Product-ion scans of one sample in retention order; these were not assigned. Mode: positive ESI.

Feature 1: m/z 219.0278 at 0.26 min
[90.9768,27] [91.9796,12] [95.0576,15] [96.0618,8] [101.0084,21] [107.0592,7] [119.0233,11] [129.0021,43] [132.0194,8] [142.0238,12] [143.0192,26] [144.1014,9] [147.0150,100] [147.1043,8] [148.0133,9] [149.9931,8] [150.0167,8] [154.0873,8] [158.9703,8] [159.0141,22] [161.0304,31] [171.0128,9] [173.0327,16] [177.0253,22] [177.0497,9] [178.0274,8] [202.1061,14] [217.1409,9]

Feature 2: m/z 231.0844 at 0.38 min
[84.0808,4] [88.0726,3] [100.0742,4] [100.9669,4] [114.0676,5] [125.0233,3] [126.0556,3] [126.0763,3] [126.0894,4] [132.0726,3] [140.9895,8] [141.0204,4] [144.9596,13] [162.0777,3] [162.9692,7] [171.0743,4] [171.1137,3] [177.0797,3] [190.9613,4] [195.0876,3] [207.0173,6] [208.9771,6] [211.0725,3] [213.0885,5] [213.1227,3] [213.1534,5] [221.0465,4] [231.0839,100]

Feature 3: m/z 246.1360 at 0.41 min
[86.0968,27] [113.0334,11] [124.0389,11] [127.0394,14] [132.1038,12] [155.0308,11] [155.1195,12] [156.9796,11] [164.0866,12] [167.0865,14] [169.0983,16] [171.1153,11] [173.0120,13] [174.9938,19] [175.0910,12] [192.9896,21] [195.0441,10] [200.1297,18] [201.0555,11] [202.0675,12] [203.0704,12] [211.0202,18] [227.1037,19] [228.0874,20] [228.1348,26] [229.1197,15] [230.1008,15] [246.1395,100]

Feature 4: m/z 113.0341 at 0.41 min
[112.0531,23] [112.0732,13] [112.7344,6] [113.0348,100]

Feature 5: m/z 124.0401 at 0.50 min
[78.0359,10] [84.9601,8] [95.0502,6] [95.0870,11] [102.9713,6] [119.8350,6] [124.0380,100]

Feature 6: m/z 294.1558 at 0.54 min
[81.0339,10] [120.0831,11] [128.0326,8] [133.0631,9] [142.0295,8] [144.1041,12] [152.0011,8] [152.0572,11] [155.9647,9] [159.0275,12] [161.0692,9] [187.0435,10] [188.9969,9] [198.0598,9] [211.0090,9] [212.1273,13] [230.0045,11] [230.1326,24] [231.0905,13] [248.1474,14] [258.1353,15] [265.0474,16] [275.1692,10] [276.1418,100] [278.1080,13] [292.0901,11] [292.1306,14] [294.1515,83]

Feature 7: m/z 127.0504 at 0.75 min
[84.9602,74] [102.9719,24] [104.9757,5] [113.0174,10] [127.0488,100]

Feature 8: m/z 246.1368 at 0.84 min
[86.0997,11] [115.0657,12] [116.9853,6] [123.1175,6] [131.0609,9] [134.9435,7] [140.1069,16] [141.1026,17] [147.0867,7] [162.0681,8] [162.9995,7] [164.9878,8] [166.0840,12] [170.9624,7] [176.9861,6] [185.8894,7] [186.0886,14] [200.1249,9] [201.1289,20] [202.1380,9] [204.0212,10] [205.9300,8] [212.0884,7] [219.0524,7] [228.1200,36] [229.1183,18] [234.9474,7] [246.1339,100]

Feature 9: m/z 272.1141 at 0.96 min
[114.0600,15] [118.0623,8] [122.0611,10] [127.0413,4] [135.0638,6] [149.0118,6] [157.1431,9] [161.1145,8] [164.1071,8] [167.0653,5] [167.9979,3] [168.0711,9] [176.0728,8] [189.0433,8] [196.9212,11] [198.0934,6] [204.9774,5] [206.0801,6] [226.1432,7] [227.0712,6] [248.8976,5] [253.0815,8] [254.1454,3] [268.9857,5] [270.1094,8] [272.1137,100]

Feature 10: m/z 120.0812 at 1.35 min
[77.0391,7] [78.9867,9] [92.0520,13] [93.0711,10] [94.0689,9] [95.0090,6] [115.0040,10] [120.0832,100]

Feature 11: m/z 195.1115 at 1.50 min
[80.0603,10] [84.9610,11] [103.0084,9] [110.0673,9] [116.0669,16] [120.0838,5] [130.0893,9] [130.9617,7] [130.9817,8] [133.0307,6] [135.0439,51] [139.0391,5] [141.9796,8] [150.0549,22] [153.9801,8] [154.9609,16] [155.9778,16] [156.1121,13] [165.0620,10] [173.9816,29] [177.0293,8] [178.0772,8] [184.9322,9] [190.0493,9] [195.1142,100]

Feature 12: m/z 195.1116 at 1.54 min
[84.0817,4] [85.0480,6] [112.0886,5] [124.0323,6] [127.0387,5] [131.0532,4] [131.0703,5] [135.0453,23] [137.1290,4] [143.0486,6] [149.0485,5] [150.0569,4] [150.0750,5] [150.9837,5] [159.1133,5] [168.1031,5] [170.0065,6] [172.0949,5] [173.1350,6] [173.9844,13] [175.1158,4] [178.0900,4] [179.0674,7] [183.0883,5] [184.0483,5] [185.1694,2] [192.0704,7] [195.1123,100]

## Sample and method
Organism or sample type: Mus musculus
Mass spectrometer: maXis
Preparation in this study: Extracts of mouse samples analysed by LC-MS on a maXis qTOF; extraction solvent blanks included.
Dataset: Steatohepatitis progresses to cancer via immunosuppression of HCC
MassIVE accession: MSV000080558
